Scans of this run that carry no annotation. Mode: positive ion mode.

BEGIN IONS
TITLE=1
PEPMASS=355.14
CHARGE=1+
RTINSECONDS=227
145.1013 423
173.0964 444
175.1122 410
189.0914 521
203.1066 653
217.0867 521
217.1227 415
227.1075 517
231.1019 579
245.1173 777
273.1127 959
291.0872 405
291.1236 999
301.1078 494
309.1350 479
319.1191 997
337.1319 950
355.1412 670
END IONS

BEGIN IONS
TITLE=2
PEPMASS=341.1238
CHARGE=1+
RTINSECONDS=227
145.1017 393
161.0963 438
173.0964 430
187.1117 430
189.0913 528
203.1069 522
217.0869 522
231.1019 850
233.1166 399
249.1103 447
259.0962 802
259.1337 417
277.1078 999
295.1159 589
305.1036 637
305.1399 394
323.1165 939
341.1238 415
END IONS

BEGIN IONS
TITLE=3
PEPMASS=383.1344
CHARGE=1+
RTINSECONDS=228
203.1069 424
213.0916 468
227.1077 552
229.1225 432
231.1023 519
245.1176 401
255.1022 468
257.1173 399
273.1125 800
291.1238 432
301.1071 778
301.1436 506
319.1186 961
329.1024 440
337.1294 626
347.1142 808
347.1502 480
365.1216 999
END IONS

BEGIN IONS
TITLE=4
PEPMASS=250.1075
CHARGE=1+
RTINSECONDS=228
84.0447 27
124.0758 27
160.0760 25
162.0916 35
164.0710 54
176.1072 83
178.1232 26
188.1073 57
190.0861 62
190.1238 28
204.1021 311
204.1387 28
206.1178 41
222.1127 121
232.0609 29
232.0969 151
232.1325 79
250.1079 999
END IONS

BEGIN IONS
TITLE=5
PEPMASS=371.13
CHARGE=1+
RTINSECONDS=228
173.0965 466
189.0915 494
201.0912 432
215.1074 555
219.1010 504
243.1017 606
245.1175 489
247.0959 442
261.1122 680
271.0966 482
289.1074 778
289.1435 399
307.1180 999
317.1025 447
325.1305 516
335.1116 807
335.1481 478
353.1199 566
END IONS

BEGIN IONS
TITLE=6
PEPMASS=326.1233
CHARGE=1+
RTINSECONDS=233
162.0913 165
206.0813 265
212.1284 74
220.0967 90
234.1124 91
238.1076 63
248.0917 670
262.1090 157
266.1023 999
280.1191 148
280.1544 81
290.1029 177
290.1395 82
308.1133 388
308.1499 144
308.1864 82
309.1351 90
326.1231 413
END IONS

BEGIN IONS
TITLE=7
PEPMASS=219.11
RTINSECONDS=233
132.0809 46
159.0919 681
160.0759 999
177.1025 407
201.1027 183
201.1395 30
END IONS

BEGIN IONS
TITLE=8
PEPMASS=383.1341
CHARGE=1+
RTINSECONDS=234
213.0922 394
215.1073 432
227.1074 495
231.1019 514
245.1165 484
255.1022 410
259.0966 470
273.1123 795
291.1228 494
301.1070 904
301.1430 517
319.1183 999
329.1392 393
337.1292 602
347.1134 854
347.1503 538
365.1261 949
365.1641 423
END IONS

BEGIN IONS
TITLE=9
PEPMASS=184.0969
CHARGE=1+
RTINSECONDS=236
110.0602 110
122.0965 52
124.0759 999
138.0915 300
166.0863 267
184.0970 640
END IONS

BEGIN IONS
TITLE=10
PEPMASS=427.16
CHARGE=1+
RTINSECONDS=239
215.1067 370
255.1034 396
257.1177 418
271.1016 360
271.1299 398
281.1169 367
285.1118 400
299.1278 675
303.1229 402
317.1030 379
317.1387 638
327.1229 599
345.1344 999
363.1030 486
363.1460 836
373.1279 453
391.1412 801
409.1536 622
END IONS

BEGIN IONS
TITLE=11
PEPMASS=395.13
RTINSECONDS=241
171.1169 357
227.1068 362
239.1077 313
241.1227 383
243.1011 345
257.1175 392
285.1122 554
303.1231 500
313.1068 444
313.1436 477
331.1187 879
331.1555 449
349.1303 585
359.1135 598
359.1519 540
377.1259 827
377.1657 811
395.1349 999
END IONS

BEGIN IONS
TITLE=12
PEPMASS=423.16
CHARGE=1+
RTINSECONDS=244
227.1070 453
229.1220 464
253.1218 517
269.1170 482
295.1328 476
299.1273 545
313.1067 576
313.1431 673
323.1274 448
331.1180 519
341.1396 810
359.1129 792
359.1511 981
369.1354 470
377.1672 510
387.1479 999
405.1202 805
405.1640 976
END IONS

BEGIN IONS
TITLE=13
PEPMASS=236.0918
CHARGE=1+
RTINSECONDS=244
148.0753 34
190.0861 159
192.0657 135
192.1020 40
200.0705 48
204.1021 423
218.0816 999
218.1178 70
236.0920 953
END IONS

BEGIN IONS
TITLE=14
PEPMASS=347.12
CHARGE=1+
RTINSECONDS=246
102.0551 250
157.1012 170
169.1017 150
185.0968 151
195.1174 159
199.1122 172
211.1119 152
227.1070 189
241.1229 199
255.1006 166
255.1373 233
283.1334 234
287.1022 203
301.1122 260
301.1424 285
329.1048 254
329.1455 347
347.1198 999
END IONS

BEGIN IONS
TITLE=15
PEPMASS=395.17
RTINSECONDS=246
213.1269 402
241.1235 414
257.1175 504
271.0981 401
271.1324 440
285.1122 584
303.1226 552
313.1072 642
313.1434 677
331.1184 876
331.1545 721
341.1392 387
349.1277 696
359.1139 609
359.1512 696
377.1265 973
377.1644 646
395.1747 999
END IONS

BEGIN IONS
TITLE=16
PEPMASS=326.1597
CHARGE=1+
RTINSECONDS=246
80.0497 276
95.0856 172
133.1012 147
140.0707 146
161.0962 174
166.0863 160
175.1119 204
202.1226 179
203.1066 121
207.1382 182
262.1444 166
266.1028 111
280.1201 134
280.1539 999
290.1035 113
308.1138 257
308.1500 121
326.1606 890
END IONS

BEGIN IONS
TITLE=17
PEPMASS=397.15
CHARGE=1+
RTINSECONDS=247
159.0808 367
173.0965 432
215.1067 380
227.1071 514
229.1222 375
241.1225 536
245.1167 425
269.1174 454
273.1124 422
287.1277 788
297.1117 373
315.1224 931
333.1339 870
343.1183 517
351.1470 476
361.1292 825
379.1407 999
397.1461 786
END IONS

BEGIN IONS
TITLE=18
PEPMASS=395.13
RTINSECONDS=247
211.1118 286
215.1065 302
241.1219 327
243.1019 286
257.1170 343
285.1126 492
285.1486 284
303.1230 430
313.1071 417
313.1434 498
331.1187 603
331.1551 511
349.1298 470
359.1138 453
359.1515 450
377.1208 675
377.1732 386
395.1347 999
END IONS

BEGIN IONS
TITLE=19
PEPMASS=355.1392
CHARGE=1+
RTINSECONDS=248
173.0966 374
175.1120 394
189.0915 390
199.1121 399
203.1072 478
217.1224 489
227.1073 431
229.1228 440
231.1015 514
245.1175 690
273.1125 842
291.1229 999
301.1069 371
309.1338 386
319.1184 802
319.1549 358
337.1277 742
355.1378 478
END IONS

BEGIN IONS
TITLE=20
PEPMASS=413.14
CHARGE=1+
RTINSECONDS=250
215.1066 418
229.1227 428
241.1223 402
243.1010 387
257.1179 455
285.1128 614
289.1074 482
303.1229 773
313.1074 541
313.1435 432
331.1180 902
331.1547 443
349.1292 999
359.1133 476
359.1450 393
377.1189 822
377.1681 450
395.1313 763
END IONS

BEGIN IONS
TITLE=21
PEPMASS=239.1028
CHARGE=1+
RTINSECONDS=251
133.0762 30
147.0554 18
147.0806 17
161.0712 250
161.0963 23
175.1118 23
179.0824 65
179.1062 41
180.0894 49
189.0662 41
193.0994 48
193.1216 17
194.1042 20
203.1069 21
207.0769 110
221.0928 111
221.1177 35
239.1033 999
END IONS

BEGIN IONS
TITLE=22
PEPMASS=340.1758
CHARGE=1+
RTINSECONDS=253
88.0394 134
94.0652 160
95.0856 88
126.0550 35
145.1012 33
154.0864 93
180.1020 60
205.1225 37
208.1189 52
216.1384 57
226.1075 38
234.1488 63
250.1295 37
266.1026 46
294.1696 999
322.1298 69
322.1660 33
340.1767 658
END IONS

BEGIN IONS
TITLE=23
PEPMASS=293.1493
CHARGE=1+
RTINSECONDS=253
124.0759 136
138.0916 207
152.0708 182
187.1122 134
202.1232 615
203.1061 132
218.1179 164
220.1336 899
228.0896 172
229.0972 206
242.1054 288
248.1281 195
257.1290 903
258.1125 135
264.1230 739
275.1392 952
276.1215 227
293.1485 999
END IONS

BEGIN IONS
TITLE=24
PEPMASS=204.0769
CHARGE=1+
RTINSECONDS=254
103.0543 94
158.0715 181
160.0871 999
162.0551 31
204.0779 209
END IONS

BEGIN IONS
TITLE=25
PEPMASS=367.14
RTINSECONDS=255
162.1027 76
188.0820 270
278.1497 95
322.1398 999
END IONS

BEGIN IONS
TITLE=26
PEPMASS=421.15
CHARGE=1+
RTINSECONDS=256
109.0649 201
119.0855 190
237.1275 218
269.1172 198
283.1330 253
311.1271 325
315.1233 200
329.1382 232
339.1258 250
339.1556 230
357.1342 440
357.1711 183
375.1439 378
385.1236 282
385.1745 249
403.1377 508
403.1927 298
421.1512 999
END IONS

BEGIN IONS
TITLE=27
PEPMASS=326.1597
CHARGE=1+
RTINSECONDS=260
88.0394 104
95.0856 352
119.0857 106
133.1012 108
161.0963 186
175.1120 299
191.1069 99
193.1226 202
202.1227 189
203.1068 258
220.1334 103
230.1176 112
248.1282 241
266.1391 149
280.1541 509
294.1329 109
308.1492 130
326.1601 999
END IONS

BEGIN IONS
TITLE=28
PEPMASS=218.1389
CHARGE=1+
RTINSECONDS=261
95.0856 88
97.0649 246
113.0962 124
115.0754 51
143.0704 48
155.1068 999
201.1123 123
END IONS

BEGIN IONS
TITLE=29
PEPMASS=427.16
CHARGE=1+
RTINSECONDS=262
163.0757 399
173.0963 479
229.1220 507
243.1014 412
257.1176 559
271.1331 451
281.1172 389
285.1119 469
299.1273 701
303.1225 462
317.1385 830
327.1223 604
345.1342 999
363.1456 988
373.1290 589
381.1619 431
391.1376 913
409.1498 807
END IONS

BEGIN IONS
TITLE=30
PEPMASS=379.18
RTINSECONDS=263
225.1279 358
227.1073 444
241.1224 557
255.1012 412
255.1378 345
269.1175 463
273.1126 373
287.1284 533
297.1122 404
297.1485 451
315.1230 876
315.1592 615
333.1342 813
343.1189 434
343.1553 546
361.1311 853
361.1696 621
379.1816 999
END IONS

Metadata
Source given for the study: environmental samples
Acquired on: Q Exactive
Sample: material: seawater dissolved organic matter; method: C18 reverse phase, positive ESI, Q Exactive; extract: PPL solid-phase extraction, methanol elution; latitude and longitude as deposited: 34.85 N, 121.42 W
Dataset: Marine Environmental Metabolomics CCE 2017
